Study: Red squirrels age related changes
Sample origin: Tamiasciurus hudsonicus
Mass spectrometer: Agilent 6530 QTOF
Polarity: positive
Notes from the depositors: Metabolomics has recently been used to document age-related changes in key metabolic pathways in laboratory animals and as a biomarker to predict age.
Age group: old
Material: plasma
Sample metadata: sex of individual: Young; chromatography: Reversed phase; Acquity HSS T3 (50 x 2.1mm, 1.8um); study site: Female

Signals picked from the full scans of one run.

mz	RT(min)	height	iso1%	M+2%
281.247	22.49	2.8e3	-	-
643.414	22.49	2.6e3	-	-
306.247	22.49	2.5e3	-	-
300.287	22.49	2.5e3	-	-
347.256	22.49	2.5e3	-	-
326.165	22.50	1.5e4	22	44
573.377	22.50	1.1e4	26	-
365.190	22.50	8.2e3	-	-
313.174	22.50	7.1e3	-	-
489.326	22.50	6.6e3	-	-
324.164	22.50	6.4e3	-	-
305.663	22.50	5.0e3	-	-
154.599	22.50	4.9e3	-	-
257.227	22.50	4.8e3	-	-
517.357	22.50	4.0e3	-	-
273.182	22.50	3.9e3	-	-
335.254	22.50	3.6e3	-	-
268.163	22.50	3.6e3	-	-
631.451	22.50	3.4e3	-	-
307.243	22.50	3.0e3	-	-
299.192	22.50	2.5e3	-	-
438.301	22.51	8.7e3	-	-
535.338	22.51	6.2e3	-	-
401.269	22.51	4.5e3	-	-
371.189	22.51	3.7e3	-	-
585.375	22.51	3.7e3	-	-
389.267	22.51	3.4e3	-	-
776.513	22.51	2.6e3	-	-
197.120	22.52	1.3e4	23	-
590.299	22.52	5.9e3	-	-
425.289	22.52	4.8e3	-	-
142.990	22.52	4.1e3	-	-
284.640	22.52	3.9e3	-	-
639.412	22.52	3.9e3	-	-
538.816	22.52	2.9e3	-	-
592.305	22.52	2.8e3	-	-
658.380	22.52	2.6e3	-	-
372.311	22.53	1.3e4	-	-
99.969	22.53	1.3e4	-	-
529.332	22.53	1.3e4	59	-
186.981	22.53	1.2e4	-	-
263.237	22.53	9.6e3	20	-
283.642	22.53	8.4e3	34	-
451.794	22.53	8.1e3	62	-
339.287	22.53	6.6e3	23	-
304.154	22.53	6.3e3	-	-
460.780	22.53	3.1e3	-	-
305.156	22.53	2.8e3	-	-
605.287	22.53	2.8e3	-	-
468.310	22.53	1.4e4	39	-
257.263	22.53	3.7e3	-	-
387.256	22.53	3.4e3	-	-
256.264	22.54	1.5e4	-	-
413.767	22.54	1.3e4	-	-
391.327	22.54	7.5e3	-	-
278.246	22.54	6.7e3	-	-
399.305	22.54	3.0e3	-	-
393.300	22.55	8.9e3	-	-
333.241	22.55	8.8e3	24	-
302.650	22.55	5.6e3	-	-
301.651	22.55	3.4e3	-	-
677.466	22.55	3.3e3	61	-
515.353	22.55	2.9e3	-	-
159.093	22.56	1.3e4	21	-
432.775	22.56	1.2e4	-	-
305.245	22.56	1.0e4	-	-
567.346	22.56	6.9e3	-	-
399.769	22.56	2.7e3	-	-
375.290	22.56	2.7e3	-	-
728.459	22.56	2.7e3	70	-
559.369	22.57	1.4e4	26	-
440.311	22.57	9.5e3	-	-
352.261	22.57	7.8e3	-	-
513.340	22.57	7.1e3	-	-
628.313	22.57	6.7e3	-	-
349.272	22.57	6.5e3	32	-
870.555	22.57	5.5e3	59	-
690.431	22.57	5.3e3	-	-
551.374	22.57	4.7e3	-	-
864.544	22.57	4.6e3	-	-
471.319	22.57	4.6e3	-	-
443.324	22.57	4.6e3	-	-
636.420	22.57	3.2e3	-	-
660.422	22.57	3.2e3	-	-
622.303	22.57	3.1e3	-	-
686.424	22.57	2.7e3	-	-
321.172	22.57	2.6e3	-	-
489.331	22.58	1.3e4	-	-
439.292	22.58	1.2e4	-	-
311.258	22.58	1.1e4	23	-
479.337	22.58	1.1e4	-	-
631.451	22.58	9.2e3	-	-
332.151	22.58	9.1e3	-	-
645.437	22.58	7.9e3	-	-
688.423	22.58	7.5e3	66	-
339.149	22.58	7.3e3	-	-
617.398	22.58	7.1e3	49	-
668.394	22.58	6.7e3	53	-
459.313	22.58	6.5e3	-	-
283.263	22.58	6.5e3	-	-
646.424	22.58	6.3e3	-	-
376.318	22.58	5.5e3	-	-
623.408	22.58	5.2e3	-	-
661.444	22.58	5.1e3	-	-
613.433	22.58	5.0e3	-	-
605.432	22.58	4.9e3	-	-
635.407	22.58	4.9e3	-	-
619.421	22.58	4.9e3	-	-
633.449	22.58	4.7e3	-	-
407.300	22.58	4.5e3	-	-
662.425	22.58	4.3e3	-	-
691.434	22.58	4.3e3	53	-
495.332	22.58	4.3e3	-	-
643.425	22.58	4.2e3	-	-
666.438	22.58	4.2e3	-	-
174.957	22.58	4.1e3	-	-
670.412	22.58	4.1e3	-	-
364.172	22.58	4.1e3	-	-
675.432	22.58	4.0e3	-	-
677.451	22.58	4.0e3	-	-
423.317	22.58	3.8e3	-	-
599.399	22.58	3.4e3	-	-
621.424	22.58	3.4e3	-	-
362.267	22.58	3.4e3	-	-
97.101	22.58	3.3e3	-	-
457.302	22.58	3.3e3	-	-
637.410	22.58	3.2e3	-	-
328.269	22.58	3.1e3	-	-
478.337	22.58	3.1e3	-	-
660.415	22.58	3.1e3	-	-
481.326	22.58	3.1e3	-	-
911.569	22.58	3.1e3	63	-
179.148	22.58	3.0e3	-	-
499.342	22.58	2.9e3	-	-
719.450	22.58	2.9e3	-	-
679.438	22.58	2.9e3	-	-
385.273	22.58	2.7e3	-	-
625.410	22.58	2.7e3	-	-
498.348	22.58	2.7e3	-	-
700.425	22.58	2.6e3	-	-
81.070	22.58	2.6e3	-	-
667.431	22.58	2.6e3	-	-
176.953	22.58	2.6e3	-	-
270.279	22.58	2.6e3	-	-
293.248	22.58	2.6e3	-	-
664.436	22.58	2.5e3	-	-
569.356	22.58	2.5e3	-	-
394.302	22.58	2.5e3	-	-
447.310	22.58	1.4e4	30	-
520.341	22.58	1.4e4	48	-
328.149	22.58	1.3e4	-	-
374.156	22.58	1.1e4	-	-
647.443	22.58	9.9e3	51	-
451.328	22.58	9.8e3	-	-
183.137	22.58	9.2e3	-	-
181.123	22.58	9.1e3	-	-
169.122	22.58	6.3e3	-	-
485.325	22.58	6.3e3	-	-
197.153	22.58	6.2e3	-	-
195.140	22.58	6.0e3	-	-
151.146	22.58	5.6e3	-	-
137.131	22.58	4.9e3	-	-
329.154	22.58	4.8e3	-	-
223.169	22.58	4.6e3	-	-
375.153	22.58	4.6e3	-	-
403.285	22.58	4.5e3	-	-
209.153	22.58	4.4e3	-	-
603.420	22.58	4.4e3	-	-
123.116	22.58	4.1e3	-	-
165.127	22.58	3.9e3	-	-
357.147	22.58	3.9e3	-	-
219.210	22.58	3.9e3	-	-
579.418	22.58	3.8e3	-	-
566.328	22.58	3.7e3	-	-
602.412	22.58	3.7e3	-	-
165.160	22.58	3.6e3	-	-
360.177	22.58	3.6e3	-	-
610.378	22.58	3.5e3	-	-
111.117	22.58	3.5e3	-	-
95.086	22.58	3.5e3	-	-
405.301	22.58	3.5e3	-	-
494.338	22.58	3.5e3	-	-
177.161	22.58	3.4e3	-	-
341.152	22.58	3.4e3	-	-
409.325	22.58	3.3e3	-	-
501.338	22.58	3.1e3	-	-
109.101	22.58	3.0e3	-	-
125.132	22.58	2.9e3	-	-
628.416	22.58	2.9e3	-	-
419.307	22.58	2.8e3	-	-
684.403	22.58	2.7e3	-	-
133.930	22.58	2.7e3	-	-
681.431	22.58	2.5e3	-	-
539.377	22.58	2.5e3	-	-
149.096	22.58	2.5e3	-	-
498.341	22.58	2.5e3	-	-
297.279	22.59	8.9e3	28	-
540.325	22.59	3.0e3	-	-
962.643	22.59	2.6e3	-	-
604.316	22.60	1.3e4	-	-
846.560	22.60	1.2e4	51	20
614.349	22.60	9.7e3	-	-
840.544	22.60	8.6e3	55	27
998.701	22.60	6.5e3	-	-
598.298	22.60	5.6e3	-	-
854.551	22.60	4.8e3	67	-
348.288	22.60	4.2e3	-	-
970.672	22.60	3.1e3	-	-
972.680	22.60	2.9e3	-	-
808.556	22.60	2.8e3	-	-
858.522	22.61	4.6e3	60	64
805.525	22.61	4.0e3	-	-
694.428	22.61	3.1e3	-	-
703.439	22.61	2.9e3	-	-
852.533	22.61	2.6e3	65	-
179.606	22.61	2.6e3	-	-
704.449	22.62	9.5e3	48	-
399.310	22.62	8.2e3	-	-
516.351	22.62	3.5e3	-	-
640.587	22.62	3.0e3	-	-
399.755	22.62	2.7e3	-	-
326.305	22.62	2.5e3	-	-
650.437	22.63	6.4e3	53	24
672.421	22.63	5.4e3	62	-
313.275	22.63	4.8e3	-	-
673.422	22.63	3.5e3	-	-
494.352	22.63	3.3e3	-	-
311.158	22.63	7.9e3	-	-
663.455	22.63	7.4e3	-	-
416.324	22.63	5.0e3	-	-
610.575	22.63	3.2e3	-	-
503.347	22.63	3.0e3	-	-
682.420	22.63	2.5e3	-	-
354.174	22.64	8.5e3	-	-
369.351	22.64	8.2e3	29	-
575.411	22.64	6.4e3	49	-
255.230	22.64	5.9e3	-	-
391.285	22.64	4.6e3	-	-
350.177	22.64	4.2e3	-	-
309.236	22.64	4.1e3	-	-
489.340	22.64	4.0e3	-	-
501.350	22.64	3.7e3	-	-
707.484	22.64	3.5e3	-	-
664.450	22.64	3.3e3	-	-
605.422	22.64	2.9e3	-	-
409.292	22.64	2.6e3	-	-
408.771	22.64	2.6e3	-	-
305.257	22.65	1.6e4	-	-
145.954	22.65	1.3e4	-	-
99.969	22.65	1.2e4	-	-
168.982	22.65	1.1e4	20	-
381.207	22.65	1.0e4	-	-
141.959	22.65	8.8e3	-	-
383.206	22.65	4.8e3	-	-
455.317	22.65	4.8e3	-	-
101.965	22.65	4.5e3	-	-
142.990	22.65	4.2e3	-	-
874.785	22.65	4.0e3	74	-
116.986	22.65	3.6e3	-	-
660.404	22.65	3.5e3	-	-
167.013	22.65	3.3e3	-	-
633.456	22.65	3.1e3	-	-
877.722	22.65	3.0e3	-	-
615.440	22.65	2.8e3	-	-
666.610	22.65	2.8e3	-	-
436.342	22.66	1.2e4	-	-
315.233	22.66	1.1e4	28	-
140.995	22.66	9.0e3	-	-
457.273	22.66	8.1e3	-	-
382.208	22.66	5.6e3	-	-
636.591	22.66	5.4e3	46	-
322.207	22.66	5.2e3	-	-
522.594	22.66	4.9e3	42	-
638.403	22.66	3.9e3	-	-
286.226	22.66	3.7e3	-	-
182.972	22.66	3.3e3	-	-
127.960	22.66	3.0e3	-	-
401.302	22.66	2.8e3	-	-
443.204	22.67	1.2e4	26	26
864.541	22.67	7.0e3	-	-
191.607	22.67	6.8e3	-	-
490.817	22.67	6.4e3	-	-
379.283	22.67	6.3e3	-	-
705.444	22.67	4.4e3	79	-
882.519	22.67	4.4e3	-	-
574.389	22.67	4.2e3	-	-
870.554	22.67	4.0e3	-	-
439.207	22.67	4.0e3	-	-
212.120	22.67	3.8e3	-	-
414.233	22.67	3.8e3	-	-
454.331	22.67	2.6e3	-	-
964.660	22.68	1.4e4	58	27
583.886	22.68	6.8e3	101	-
535.357	22.68	2.6e3	79	-
662.607	22.68	2.5e3	-	-
289.650	22.68	6.7e3	-	-
810.521	22.68	3.3e3	-	-
814.012	22.69	1.5e4	85	-
551.333	22.69	1.1e4	48	-
813.012	22.69	6.0e3	-	-
550.829	22.69	4.2e3	-	-
811.011	22.69	3.5e3	62	-
506.357	22.70	5.3e3	-	-
311.163	22.71	1.5e4	35	-
304.237	22.71	1.0e4	-	-
291.648	22.71	9.4e3	22	-
312.161	22.71	6.6e3	35	-
784.002	22.71	5.5e3	96	-
548.830	22.71	5.0e3	-	-
626.299	22.71	3.9e3	-	-
812.515	22.71	2.9e3	-	-
290.151	22.71	2.7e3	-	-
522.327	22.72	1.1e4	-	-
381.208	22.72	6.2e3	-	-
522.822	22.72	6.0e3	-	-
608.331	22.72	5.1e3	-	-
260.639	22.72	4.0e3	-	-
433.781	22.73	1.1e4	-	-
619.295	22.73	1.1e4	46	-
445.783	22.73	9.4e3	-	-
651.323	22.73	3.0e3	-	-
361.169	22.73	8.8e3	-	-
367.196	22.73	5.2e3	-	-
163.148	22.73	4.2e3	-	-
638.605	22.73	3.7e3	-	-
149.132	22.73	2.9e3	-	-
604.314	22.74	1.5e4	37	39
530.374	22.74	1.4e4	-	-
614.348	22.74	1.4e4	-	-
830.549	22.74	1.2e4	47	-
553.492	22.74	1.2e4	-	-
562.332	22.74	1.1e4	-	-
623.428	22.74	8.9e3	-	-
217.195	22.74	8.8e3	-	-
335.254	22.74	8.6e3	-	-
622.412	22.74	8.4e3	-	-
376.281	22.74	7.3e3	-	-
712.421	22.74	6.8e3	-	-
677.436	22.74	6.4e3	-	-
191.179	22.74	6.3e3	-	-
598.301	22.74	5.5e3	-	-
354.301	22.74	5.3e3	-	-
690.445	22.74	5.3e3	65	-
104.107	22.74	5.0e3	-	-
866.540	22.74	4.1e3	59	-
882.532	22.74	3.9e3	-	-
566.328	22.74	3.4e3	-	-
199.168	22.74	3.4e3	-	-
439.332	22.74	3.4e3	-	-
864.539	22.74	3.2e3	-	-
861.540	22.74	3.2e3	-	-
713.434	22.74	3.0e3	-	-
569.381	22.75	1.5e4	-	-
363.293	22.75	1.4e4	-	-
848.571	22.75	1.3e4	46	-
842.551	22.75	1.2e4	-	-
407.314	22.75	1.1e4	29	-
417.302	22.75	1.1e4	-	-
339.289	22.75	1.0e4	-	-
385.276	22.75	1.0e4	-	-
522.357	22.75	8.9e3	-	-
536.612	22.75	8.2e3	46	-
570.372	22.75	7.5e3	-	-
545.361	22.75	6.6e3	-	-
693.455	22.75	6.1e3	-	-
374.323	22.75	6.0e3	-	-
732.448	22.75	5.9e3	-	-
313.272	22.75	5.8e3	-	-
710.441	22.75	5.4e3	56	-
598.295	22.75	5.1e3	-	-
694.453	22.75	4.8e3	-	-
735.467	22.75	4.5e3	65	-
454.336	22.75	4.2e3	-	-
436.346	22.75	4.2e3	-	-
473.328	22.75	4.1e3	-	-
695.452	22.75	4.1e3	-	-
883.533	22.75	3.6e3	89	56
557.383	22.75	3.4e3	-	-
571.400	22.75	3.4e3	-	-
746.462	22.75	3.4e3	-	-
872.563	22.75	3.2e3	-	-
772.475	22.75	3.0e3	-	-
738.447	22.75	3.0e3	-	-
908.536	22.75	2.7e3	-	-
696.444	22.75	2.6e3	-	-
479.337	22.76	1.5e4	34	27
520.343	22.76	1.4e4	-	-
285.221	22.76	1.3e4	-	-
561.479	22.76	1.2e4	-	-
856.565	22.76	1.1e4	54	35
611.426	22.76	9.1e3	-	-
806.551	22.76	8.5e3	56	-
497.346	22.76	7.6e3	-	-
167.070	22.76	7.2e3	-	-
301.215	22.76	6.0e3	-	-
521.355	22.76	6.0e3	-	-
465.336	22.76	5.6e3	43	-
449.224	22.76	4.5e3	-	-
716.451	22.76	4.1e3	-	-
581.397	22.76	4.1e3	-	-
